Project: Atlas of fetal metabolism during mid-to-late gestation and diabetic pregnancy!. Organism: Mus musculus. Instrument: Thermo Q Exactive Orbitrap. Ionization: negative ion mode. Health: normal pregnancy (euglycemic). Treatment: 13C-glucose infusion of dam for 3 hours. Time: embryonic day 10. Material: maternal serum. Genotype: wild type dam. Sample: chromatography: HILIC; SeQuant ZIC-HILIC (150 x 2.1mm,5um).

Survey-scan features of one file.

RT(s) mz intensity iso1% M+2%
367 549.1578 1.6e4 - -
370 277.0850 2.9e5 16 8
370 252.1075 1.8e5 - -
370 159.0758 1.6e5 - -
370 966.3442 5.0e4 - -
370 220.0811 4.7e4 - -
370 362.0757 4.4e4 - -
370 114.0179 4.3e4 - -
370 209.0652 4.3e4 - -
370 520.2633 3.0e4 - -
370 869.7079 2.3e4 - -
370 141.0652 2.1e4 - -
370 247.0810 1.8e4 - -
370 162.0390 1.6e4 - -
370 107.0485 1.5e4 - -
373 229.0468 4.6e5 6 -
373 341.1700 2.1e5 17 -
373 137.0346 1.1e5 - -
373 339.1906 1.1e5 20 -
373 132.0284 9.3e4 - -
373 363.1518 5.7e4 - -
373 120.0649 5.3e4 - -
373 230.1019 4.8e4 - -
373 361.1727 4.4e4 - -
373 217.0813 4.2e4 - -
373 346.1600 4.1e4 - -
373 292.1500 3.9e4 - -
373 169.0488 2.8e4 - -
373 349.0805 2.5e4 - -
373 283.0670 2.3e4 - -
373 177.0325 1.8e4 - -
373 160.9476 1.7e4 - -
373 304.0790 1.5e4 - -
376 136.0315 3.9e5 - -
376 220.1175 3.8e5 9 -
376 158.1169 2.4e5 9 -
376 139.0416 1.9e5 - -
376 99.0435 1.8e5 - -
376 138.0382 1.5e5 - -
376 193.0702 1.2e5 - -
376 205.0701 1.1e5 - -
376 327.1578 6.5e4 - -
376 262.1284 5.9e4 - -
376 290.0868 4.9e4 - -
376 171.0759 4.2e4 - -
376 160.0961 4.1e4 - -
376 381.2222 3.9e4 - -
376 83.0122 3.0e4 - -
376 203.1023 2.9e4 - -
376 383.2015 2.7e4 - -
376 204.0864 2.5e4 - -
376 316.9793 2.5e4 - -
376 330.1287 2.5e4 - -
376 174.0757 2.4e4 - -
376 132.0649 2.3e4 - -
376 244.1177 2.2e4 - -
376 258.0736 2.0e4 - -
376 230.9953 1.9e4 - -
376 204.0286 1.7e4 - -
376 195.0497 1.6e4 - -
380 164.0370 3.3e5 - -
380 189.0864 2.9e5 8 -
380 141.0152 1.1e5 - -
380 185.0051 8.3e4 - -
380 201.1229 7.7e4 - -
380 342.1173 6.6e4 - -
380 338.0022 4.6e4 - -
380 304.0999 4.2e4 - -
380 334.1967 3.8e4 - -
380 224.9977 3.2e4 - -
380 211.0683 3.1e4 - -
380 173.1167 2.9e4 - -
380 139.0360 2.8e4 - -
380 290.0671 2.6e4 - -
380 137.9849 2.1e4 - -
380 166.0330 2.0e4 - -
380 184.9679 1.9e4 - -
380 97.0254 1.8e4 - -
380 94.9758 1.7e4 - -
380 420.0240 1.5e4 - -
380 206.0290 1.5e4 - -
383 287.0508 1.6e5 20 -
383 347.0566 1.4e5 - -
383 195.0734 1.3e5 - -
383 245.1129 1.2e5 - -
383 193.0338 7.9e4 - -
383 175.0595 5.0e4 - -
383 308.9937 4.4e4 - -
383 154.9455 3.7e4 - -
383 173.9560 3.3e4 - -
383 343.1210 3.2e4 - -
383 257.0744 2.9e4 - -
383 348.1377 2.8e4 - -
383 160.0233 1.7e4 - -
383 276.0533 1.6e4 - -
386 163.0231 4.8e5 12 5
386 146.0441 3.3e5 - -
386 182.9346 1.1e5 - -
386 116.0336 1.1e5 - -
386 103.0020 9.7e4 - -
386 182.9869 8.6e4 - -
386 122.9658 7.1e4 - -
386 341.1196 6.7e4 - -
386 184.9664 6.3e4 - -
386 177.0751 4.5e4 - -
386 334.9897 3.6e4 - -
386 384.1790 3.2e4 - -
386 311.0024 3.2e4 - -
386 262.1217 3.1e4 - -
386 192.0863 2.7e4 - -
386 246.0043 2.6e4 - -
386 135.0103 2.5e4 - -
386 194.9386 2.5e4 - -
386 359.0964 2.1e4 - -
386 144.0284 2.1e4 - -
386 138.9398 2.0e4 - -
386 284.1239 1.9e4 - -
386 197.9560 1.8e4 - -
386 170.0806 1.8e4 - -
386 175.0232 1.7e4 - -
386 275.9338 1.7e4 - -
389 189.0014 1.8e5 - -
389 182.8964 1.1e5 - -
389 228.0862 5.9e4 - -
389 173.0806 5.7e4 - -
389 251.0021 4.6e4 - -
389 188.9378 4.5e4 - -
389 340.9843 4.1e4 - -
389 345.0671 4.1e4 - -
389 182.9790 3.6e4 - -
389 94.9543 3.1e4 - -
389 367.0640 2.4e4 - -
389 405.1506 2.2e4 - -
389 227.1021 2.0e4 - -
389 182.9491 1.8e4 - -
389 94.9821 1.8e4 - -
389 204.9116 1.6e4 - -
389 123.9004 1.5e4 - -
393 102.0544 4.3e5 - -
393 197.0205 3.6e5 - -
393 303.0568 2.3e5 17 -
393 191.0545 1.9e5 - -
393 333.0671 1.4e5 - -
393 331.0516 1.3e5 - -
393 359.0463 1.0e5 - -
393 378.1070 8.5e4 - -
393 316.0021 6.2e4 - -
393 272.0531 6.0e4 - -
393 361.0620 6.0e4 - -
393 318.0000 5.5e4 - -
393 347.0827 4.2e4 - -
393 207.0495 3.7e4 - -
393 94.9913 2.5e4 - -
396 245.0419 3.6e5 - -
396 224.9781 2.8e5 - -
396 357.0296 1.2e5 - -
396 270.9259 9.1e4 - -
396 270.9448 7.4e4 - -
396 272.9427 6.8e4 - -
396 246.9594 4.9e4 - -
396 154.0162 4.0e4 - -
396 444.9578 3.9e4 - -
396 377.0565 2.9e4 - -
399 411.0806 5.6e5 11 -
399 149.0438 5.3e5 7 -
399 205.0361 4.5e5 - -
399 168.0168 2.5e5 - -
399 166.9620 1.6e5 - -
399 167.0135 1.4e5 - -
399 279.0027 1.0e5 - -
399 216.7792 9.8e4 - -
399 214.9544 9.8e4 - -
399 228.9702 9.5e4 - -
399 214.7815 9.4e4 - -
399 230.9682 8.5e4 - -
399 433.0621 7.4e4 - -
399 210.9998 6.0e4 - -
399 185.0203 5.5e4 - -
399 167.0099 5.2e4 - -
399 212.7843 5.2e4 - -
399 218.7768 5.0e4 - -
399 359.1553 4.1e4 - -
399 167.0508 3.5e4 - -
399 182.9972 2.8e4 - -
402 140.9175 2.8e5 - -
402 142.9154 2.8e5 - -
402 202.9961 2.1e5 - -
402 239.1136 1.8e5 - -
402 305.0434 1.5e5 - -
402 332.8577 1.2e5 - -
402 176.9031 1.0e5 - -
402 174.9050 9.9e4 - -
402 255.8802 8.9e4 - -
402 330.8597 8.9e4 - -
402 282.1178 8.0e4 - -
402 253.8823 7.7e4 - -
402 239.0024 7.0e4 - -
402 204.9934 6.4e4 - -
402 124.0133 5.6e4 - -
402 203.0545 5.5e4 - -
402 293.0533 5.5e4 - -
402 358.8539 5.0e4 - -
402 256.8775 4.8e4 - -
402 317.0491 4.4e4 - -
402 289.9941 4.0e4 - -
405 262.9944 5.3e5 - -
405 260.9963 4.7e5 - -
405 182.8233 4.2e5 - -
405 189.0865 2.3e5 - -
405 290.0054 2.2e5 - -
405 292.0033 2.1e5 - -
405 184.8213 2.1e5 - -
405 181.0702 1.8e5 - -
405 130.9555 1.4e5 - -
405 269.0137 1.3e5 - -
405 376.8641 1.3e5 - -
405 374.8665 1.3e5 - -
405 267.9909 8.1e4 - -
405 80.9636 7.3e4 - -
405 201.0752 5.3e4 - -
405 178.0703 4.6e4 - -
405 347.9636 4.2e4 - -
405 224.0008 4.2e4 - -
408 136.8757 5.5e5 - -
408 138.8736 5.4e5 - -
408 330.9172 4.7e5 26 46
408 368.0460 4.5e5 - -
408 330.0177 4.3e5 - -
408 366.0482 4.2e5 - -
408 332.0157 4.0e5 - -
408 223.0668 3.6e5 - -
408 286.9106 3.6e5 - -
408 312.9068 3.4e5 21 47
408 209.9325 2.6e5 - -
408 338.0357 2.1e5 - -
408 180.8254 2.1e5 - -
408 96.9570 2.1e5 - -
408 336.0379 2.0e5 - -
408 333.0278 1.8e5 26 101
408 364.0325 1.7e5 - -
408 110.9740 1.6e5 - -
408 333.0190 1.6e5 - -
408 331.0211 1.6e5 - -
408 288.9076 1.5e5 - -
408 334.0222 1.3e5 - -
408 365.0356 1.3e5 - -
408 362.9542 1.3e5 - -
408 329.9208 1.3e5 - -
408 304.0150 1.3e5 - -
408 285.0439 1.2e5 - -
408 332.0245 1.2e5 - -
408 273.0999 1.1e5 - -
408 211.9298 1.1e5 - -
408 363.0391 1.1e5 - -
408 232.9231 1.0e5 - -
408 220.0565 9.9e4 - -
408 157.0273 9.8e4 - -
408 98.9537 7.7e4 - -
408 120.0108 7.4e4 - -
408 320.0912 6.5e4 - -
408 212.9268 6.3e4 - -
408 132.0649 6.1e4 - -
408 154.8475 5.1e4 - -
408 198.8297 4.9e4 - -
408 364.0421 4.7e4 - -
408 257.9969 3.9e4 - -
411 283.0285 5.6e5 21 15
411 247.0923 4.8e5 - -
411 316.0787 4.3e5 32 37
411 292.0887 3.8e5 - -
411 289.0785 3.8e5 - -
411 285.1191 3.5e5 - -
411 287.0719 3.4e5 - -
411 162.0665 2.8e5 - -
411 254.1054 2.7e5 - -
411 96.9433 2.7e5 - -
411 288.0656 2.5e5 - -
411 288.0752 2.4e5 - -
411 259.1223 2.2e5 - -
411 255.1087 2.1e5 - -
411 322.0988 2.1e5 - -
411 348.0853 1.9e5 - -
411 252.9401 1.9e5 - -
411 214.0474 1.8e5 - -
411 157.0136 1.7e5 - -
411 156.9840 1.7e5 - -
411 140.8707 1.6e5 - -
411 294.0855 1.5e5 - -
411 132.0560 1.4e5 - -
411 132.9445 1.3e5 - -
411 289.0688 1.3e5 - -
411 225.0639 1.2e5 - -
411 282.0321 1.2e5 - -
411 198.9527 1.2e5 - -
411 306.0113 1.2e5 - -
411 236.0761 1.2e5 - -
411 174.8271 1.1e5 - -
411 361.0051 1.1e5 - -
411 364.9515 1.1e5 - -
411 338.0606 1.0e5 - -
411 247.0388 9.1e4 - -
411 290.0722 9.0e4 - -
411 291.0835 8.9e4 - -
411 295.0985 8.8e4 - -
411 96.9549 8.2e4 - -
411 301.0025 7.9e4 - -
411 246.0454 6.9e4 - -
411 154.8790 6.5e4 - -
411 96.9635 6.4e4 - -
411 303.0006 6.2e4 - -
411 319.0888 6.1e4 - -
411 313.0550 5.4e4 - -
411 80.9128 5.4e4 - -
411 222.0640 5.0e4 - -
415 170.8316 4.5e5 - -
415 257.0532 4.4e5 28 35
415 96.9781 3.7e5 - -
415 168.8345 3.4e5 - -
415 158.0320 2.9e5 - -
415 172.8284 2.4e5 - -
415 72.9415 2.2e5 - -
415 97.0026 1.9e5 - -
415 96.9648 1.7e5 - -
415 233.0767 1.7e5 - -
415 318.0081 1.6e5 - -
415 96.9204 1.5e5 - -
415 263.0735 1.5e5 - -
415 176.0078 1.4e5 - -
415 220.9362 1.4e5 - -
415 215.9526 1.3e5 - -
415 154.0258 1.3e5 - -
415 140.0084 1.2e5 - -
415 70.9445 1.1e5 - -
415 98.9392 9.9e4 - -
415 373.0747 7.8e4 - -
415 322.0145 7.3e4 - -
415 289.0610 6.4e4 - -
415 189.0750 6.0e4 - -
415 210.8406 5.8e4 - -
418 221.0171 4.1e5 - -
418 221.0895 3.4e5 - -
418 265.9957 2.9e5 - -
418 226.9948 2.8e5 - -
418 299.0230 2.7e5 - -
418 325.0249 2.3e5 - -
418 225.0527 2.2e5 - -
418 152.8819 2.2e5 - -
418 196.0629 2.1e5 - -
418 216.0715 2.0e5 - -
418 351.0558 1.8e5 - -
418 275.0528 1.7e5 - -
418 150.8849 1.6e5 - -
418 147.0394 1.4e5 - -
418 108.9002 1.3e5 - -
418 176.0549 1.1e5 - -
418 157.0866 1.1e5 - -
418 223.0372 1.0e5 - -
418 310.9261 8.1e4 - -
418 181.0272 8.0e4 - -
418 308.9292 7.7e4 - -
418 100.9694 6.6e4 - -
418 142.0492 5.4e4 - -
421 195.1214 5.3e5 - -
421 215.0400 5.1e5 - -
421 214.9451 4.9e5 - -
421 96.9934 3.4e5 - -
421 263.9975 3.2e5 - -
421 133.0504 3.1e5 - -
421 215.0453 2.8e5 - -
421 96.9701 2.7e5 - -
421 215.0548 2.3e5 - -
421 195.0421 2.0e5 - -
421 96.9421 2.0e5 - -
421 274.9759 2.0e5 - -
421 214.9859 1.8e5 - -
421 196.0241 1.6e5 - -
421 196.1251 1.6e5 - -
421 215.0483 1.5e5 - -
421 216.9411 1.4e5 - -
421 223.0138 1.4e5 - -
421 223.1362 1.4e5 - -
421 218.1270 1.2e5 - -
421 288.1190 1.2e5 - -
421 102.0180 1.1e5 - -
421 228.9922 1.1e5 - -
421 134.8929 1.0e5 - -
421 409.0999 8.5e4 - -
421 185.0099 8.3e4 - -
421 217.0103 8.1e4 - -
421 96.9611 7.7e4 - -
421 154.9265 7.2e4 - -
421 216.0126 5.3e4 - -
424 375.1127 5.0e5 - -
424 381.1326 3.3e5 30 -
424 403.0520 3.3e5 - -
424 378.1226 2.8e5 32 -
424 376.1159 2.7e5 - -
424 215.0742 2.6e5 - -
424 145.0124 2.5e5 - -
424 392.1282 2.4e5 - -
